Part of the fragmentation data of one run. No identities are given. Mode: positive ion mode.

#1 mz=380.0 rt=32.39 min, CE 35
309.9 [146] 311.0 [403] 311.9 [1000] 313.1 [125]

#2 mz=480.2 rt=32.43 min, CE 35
161.2 [75] 187.1 [52] 193.1 [167] 205.1 [92] 235.0 [127] 282.1 [102] 291.2 [78] 300.0 [332] 311.1 [119] 319.2 [242] 323.1 [154] 327.1 [79] 341.2 [710] 342.1 [79] 358.9 [1000] 360.1 [145] 438.0 [251] 440.0 [309]

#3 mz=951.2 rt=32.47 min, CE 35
487.1 [1000] 716.6 [73] 717.7 [22]

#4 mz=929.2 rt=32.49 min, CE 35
303.1 [1000] 464.3 [649] 473.6 [261] 587.1 [414] 605.2 [443] 630.2 [344] 679.0 [916] 680.0 [487] 765.4 [486] 766.5 [664] 767.3 [431] 819.9 [289] 827.9 [688] 883.1 [262] 909.1 [610] 910.6 [506] 911.2 [314] 912.0 [596]

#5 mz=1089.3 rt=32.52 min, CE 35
303.1 [61] 341.3 [27] 463.1 [843] 464.8 [1000] 493.4 [33] 607.7 [43] 624.9 [244] 626.8 [78] 651.6 [50] 665.3 [65] 763.4 [64] 786.7 [165] 926.1 [231] 941.1 [50] 942.3 [67] 943.4 [30] 1069.2 [35] 1072.5 [31]

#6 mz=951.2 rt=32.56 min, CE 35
484.9 [29] 487.1 [1000] 717.0 [37]

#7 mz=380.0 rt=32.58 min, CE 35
310.0 [234] 311.0 [393] 312.0 [1000] 313.1 [109]

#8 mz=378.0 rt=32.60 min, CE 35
308.0 [55] 309.3 [284] 310.0 [1000] 311.0 [120]

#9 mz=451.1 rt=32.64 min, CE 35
319.1 [1000] 320.1 [43]

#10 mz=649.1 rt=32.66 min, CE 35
329.2 [32] 347.2 [1000] 348.2 [105] 485.1 [21] 487.2 [46] 603.2 [22]

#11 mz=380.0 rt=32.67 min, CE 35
310.0 [206] 311.1 [510] 312.0 [1000] 313.0 [140]

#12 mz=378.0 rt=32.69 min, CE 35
308.0 [62] 309.1 [214] 309.9 [1000] 310.9 [139]

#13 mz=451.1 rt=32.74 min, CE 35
319.1 [1000] 320.1 [51]

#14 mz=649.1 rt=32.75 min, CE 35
329.2 [29] 347.1 [1000] 348.2 [106] 487.2 [29] 496.1 [40]

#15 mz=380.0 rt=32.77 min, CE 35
309.9 [208] 311.0 [433] 312.0 [1000] 313.0 [130]

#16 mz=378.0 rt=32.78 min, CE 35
308.1 [53] 309.2 [205] 310.0 [1000] 310.9 [144]

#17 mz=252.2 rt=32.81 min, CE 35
117.1 [21] 173.0 [38] 174.2 [41] 175.1 [68] 177.2 [30] 195.0 [24] 207.0 [1000] 208.1 [75] 210.9 [68] 234.0 [22] 235.1 [29]

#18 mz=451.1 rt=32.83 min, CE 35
319.1 [1000] 320.1 [44]

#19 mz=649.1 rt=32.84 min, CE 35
329.2 [50] 347.2 [1000] 348.2 [97] 487.1 [35]

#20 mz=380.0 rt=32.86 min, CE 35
310.0 [249] 311.0 [423] 311.9 [1000] 312.9 [141]

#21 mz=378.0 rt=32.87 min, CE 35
307.9 [58] 309.1 [234] 309.9 [1000] 310.9 [152]

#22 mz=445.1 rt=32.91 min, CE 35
145.1 [23] 177.1 [663] 268.8 [595] 335.1 [152] 353.1 [1000] 409.2 [22] 426.2 [61] 427.0 [487]

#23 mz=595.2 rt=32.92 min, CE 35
287.1 [256] 432.9 [1000] 434.0 [33] 449.1 [25]

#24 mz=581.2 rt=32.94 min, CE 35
303.1 [120] 435.0 [96] 449.0 [1000] 450.0 [123]

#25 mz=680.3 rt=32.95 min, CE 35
322.1 [272] 323.3 [57] 341.2 [48] 353.1 [304] 354.2 [51] 371.0 [335] 393.1 [56] 411.0 [40] 470.1 [45] 482.1 [340] 483.1 [87] 500.0 [1000] 501.0 [186] 519.2 [42] 550.9 [284] 633.0 [64] 662.0 [418] 663.1 [161]

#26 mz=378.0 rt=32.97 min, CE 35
308.0 [56] 309.2 [254] 310.0 [1000] 311.0 [117]

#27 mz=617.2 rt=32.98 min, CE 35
471.1 [1000] 472.1 [194] 541.9 [46]

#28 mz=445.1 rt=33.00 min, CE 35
177.1 [790] 268.9 [652] 335.1 [168] 353.1 [1000] 426.9 [589]

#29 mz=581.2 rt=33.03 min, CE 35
303.1 [98] 435.0 [76] 449.0 [1000] 450.0 [120]

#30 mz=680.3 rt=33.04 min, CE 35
193.2 [51] 322.1 [274] 323.3 [45] 353.1 [344] 354.1 [41] 358.9 [49] 371.0 [310] 393.1 [69] 411.1 [51] 470.1 [43] 482.1 [349] 483.1 [71] 500.0 [1000] 501.1 [161] 551.0 [188] 633.0 [55] 661.9 [457] 663.1 [161]

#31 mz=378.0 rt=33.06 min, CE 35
308.0 [51] 309.2 [217] 310.0 [1000] 311.0 [109]

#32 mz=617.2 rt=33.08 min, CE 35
471.1 [1000] 472.2 [213] 542.1 [63]

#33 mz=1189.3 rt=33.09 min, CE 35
595.1 [566] 604.4 [306] 644.4 [1000] 726.2 [444] 733.3 [343] 741.8 [494] 781.8 [302] 849.7 [308] 899.1 [628] 965.1 [295] 1041.8 [310] 1051.0 [283] 1078.8 [405] 1134.6 [285] 1152.4 [374] 1157.4 [453] 1169.1 [299] 1171.6 [282]

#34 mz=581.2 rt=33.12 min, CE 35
303.2 [105] 435.0 [95] 449.0 [1000] 450.0 [99]

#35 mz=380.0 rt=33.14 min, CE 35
310.0 [165] 311.0 [391] 312.0 [1000] 313.0 [125]

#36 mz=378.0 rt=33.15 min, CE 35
308.0 [52] 309.2 [281] 310.0 [1000] 311.0 [117]

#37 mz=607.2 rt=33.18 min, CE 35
323.2 [169] 325.2 [66] 341.2 [270] 379.0 [138] 395.4 [222] 442.9 [141] 459.1 [101] 461.2 [690] 468.3 [131] 534.0 [1000] 534.7 [474] 541.2 [91] 553.0 [120] 558.7 [135] 559.3 [83] 571.2 [173] 588.9 [220] 590.2 [88]

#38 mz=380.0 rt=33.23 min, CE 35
309.9 [211] 311.0 [426] 311.9 [1000] 312.9 [126]

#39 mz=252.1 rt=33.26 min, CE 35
88.0 [44] 116.1 [50] 134.0 [1000] 135.2 [40] 206.0 [32] 207.1 [206] 234.0 [887] 235.1 [94]

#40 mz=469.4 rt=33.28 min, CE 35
235.1 [307] 289.3 [237] 306.4 [294] 307.2 [1000] 395.1 [500] 396.0 [194] 397.1 [275] 415.1 [358] 422.9 [481] 432.1 [183] 432.9 [279] 448.2 [282] 449.4 [193] 450.1 [556] 451.1 [847] 452.0 [590] 453.3 [216] 458.6 [212]

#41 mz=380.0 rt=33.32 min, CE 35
310.0 [128] 311.0 [486] 312.0 [1000] 313.0 [129]

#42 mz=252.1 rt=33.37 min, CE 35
88.1 [40] 116.1 [50] 134.0 [1000] 135.2 [41] 206.2 [33] 207.1 [265] 208.0 [24] 211.0 [27] 234.0 [961] 235.1 [114]

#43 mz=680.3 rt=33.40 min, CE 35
322.1 [265] 323.1 [49] 341.1 [65] 353.1 [260] 354.1 [45] 371.1 [276] 393.1 [45] 411.1 [86] 470.1 [46] 482.0 [211] 483.0 [49] 500.0 [505] 501.1 [124] 532.9 [54] 551.0 [273] 552.0 [62] 662.0 [1000] 663.0 [251]

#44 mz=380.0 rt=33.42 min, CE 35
309.9 [200] 310.9 [439] 311.9 [1000] 312.9 [131]

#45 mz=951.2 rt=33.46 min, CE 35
485.1 [26] 487.1 [1000] 716.2 [23] 717.0 [31] 717.7 [20]

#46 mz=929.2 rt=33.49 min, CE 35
303.0 [229] 487.2 [520] 603.9 [375] 611.2 [1000] 611.9 [222] 629.1 [691] 753.9 [236] 765.2 [259] 766.2 [315] 767.3 [475] 791.2 [562] 866.4 [257] 876.7 [238] 878.4 [230] 881.4 [381] 887.9 [300] 909.7 [240] 910.4 [319]

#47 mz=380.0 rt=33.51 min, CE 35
309.9 [137] 310.9 [430] 311.9 [1000] 313.0 [119]

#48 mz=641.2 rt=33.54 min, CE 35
302.1 [47] 317.2 [1000] 478.9 [108]

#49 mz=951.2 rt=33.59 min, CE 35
485.0 [39] 487.1 [1000] 717.2 [24]

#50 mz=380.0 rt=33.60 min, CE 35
309.9 [178] 311.0 [463] 312.0 [1000] 313.1 [130]

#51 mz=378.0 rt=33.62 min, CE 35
308.0 [40] 309.0 [142] 309.9 [1000] 310.9 [120]

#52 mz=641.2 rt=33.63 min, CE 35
302.1 [41] 317.1 [1000] 478.9 [107]

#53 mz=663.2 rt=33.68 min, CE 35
329.2 [27] 347.2 [1000] 348.3 [92]

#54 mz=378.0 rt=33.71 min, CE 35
308.1 [42] 309.2 [208] 310.0 [1000] 311.0 [128]

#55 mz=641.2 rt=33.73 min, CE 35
302.2 [40] 317.1 [1000] 478.9 [134]

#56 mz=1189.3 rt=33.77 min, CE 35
532.8 [254] 574.3 [455] 594.3 [204] 595.1 [241] 717.5 [192] 755.2 [254] 784.5 [168] 982.3 [234] 1024.8 [199] 1123.7 [161] 1141.4 [310] 1142.4 [265] 1143.5 [347] 1146.4 [396] 1160.1 [194] 1161.5 [1000] 1168.8 [165] 1186.9 [222]

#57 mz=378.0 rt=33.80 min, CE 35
308.1 [46] 309.1 [215] 310.0 [1000] 311.0 [151]

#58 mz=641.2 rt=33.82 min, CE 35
302.1 [45] 317.2 [1000] 318.0 [27] 478.8 [148]

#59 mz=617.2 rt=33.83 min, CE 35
471.0 [1000] 472.0 [179] 542.0 [83]

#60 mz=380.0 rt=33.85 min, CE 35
310.0 [206] 311.1 [583] 312.0 [1000] 313.1 [132]

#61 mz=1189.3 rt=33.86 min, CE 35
405.2 [134] 407.2 [187] 784.2 [322] 854.1 [356] 865.7 [325] 884.3 [434] 919.4 [265] 1025.4 [410] 1026.9 [417] 1027.6 [566] 1065.5 [205] 1074.4 [211] 1089.0 [1000] 1102.2 [585] 1143.3 [988] 1146.5 [99] 1160.4 [216] 1170.0 [372]

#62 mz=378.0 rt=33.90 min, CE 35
308.0 [52] 309.2 [253] 310.0 [1000] 310.9 [152]

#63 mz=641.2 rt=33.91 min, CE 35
302.1 [41] 317.1 [1000] 317.7 [22] 478.9 [144] 493.1 [21] 510.1 [37] 594.8 [61] 622.2 [21]

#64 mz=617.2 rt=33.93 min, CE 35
471.1 [1000] 472.1 [226] 541.9 [54] 542.7 [24]

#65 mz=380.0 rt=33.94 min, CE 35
309.9 [191] 310.9 [461] 311.9 [1000] 312.9 [135]

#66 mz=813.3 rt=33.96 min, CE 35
287.1 [793] 433.1 [832] 438.0 [184] 440.2 [85] 619.4 [61] 666.9 [111] 680.2 [230] 681.0 [327] 682.0 [41] 722.6 [48] 723.4 [124] 736.7 [237] 737.5 [1000] 738.6 [75] 789.0 [171] 794.1 [80] 802.7 [433] 803.6 [58]

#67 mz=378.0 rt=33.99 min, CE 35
308.0 [43] 309.2 [269] 310.0 [1000] 310.9 [140]

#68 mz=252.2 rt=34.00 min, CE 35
173.0 [28] 174.1 [33] 175.1 [84] 195.1 [44] 207.0 [1000] 208.2 [71] 211.0 [56] 235.2 [28]

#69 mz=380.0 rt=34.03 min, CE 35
310.0 [146] 311.0 [411] 311.9 [1000] 313.0 [109]

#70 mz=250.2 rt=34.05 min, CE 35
100.9 [49] 115.0 [309] 116.0 [22] 117.1 [119] 132.9 [23] 173.0 [1000] 174.0 [129] 175.0 [78] 230.9 [51]

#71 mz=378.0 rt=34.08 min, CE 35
308.1 [54] 309.1 [173] 310.0 [1000] 311.0 [123]

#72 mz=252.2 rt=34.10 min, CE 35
114.9 [21] 173.0 [38] 174.2 [29] 175.1 [72] 195.1 [41] 207.0 [1000] 208.1 [113] 211.1 [98] 212.1 [21] 229.0 [25] 232.9 [22] 235.2 [31]

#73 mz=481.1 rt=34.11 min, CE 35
319.1 [1000] 320.2 [31] 439.2 [42] 440.0 [225] 441.0 [31] 457.7 [27]

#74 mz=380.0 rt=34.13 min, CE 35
310.0 [200] 311.0 [458] 312.0 [1000] 313.1 [141]

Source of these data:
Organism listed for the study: Lotus japonicus
Mass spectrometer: LTQ-FT (Thermo Fisher Scientific)
Sample: tissue: flower; ecotype: MG-20; organism: Lotus japonicus
Title: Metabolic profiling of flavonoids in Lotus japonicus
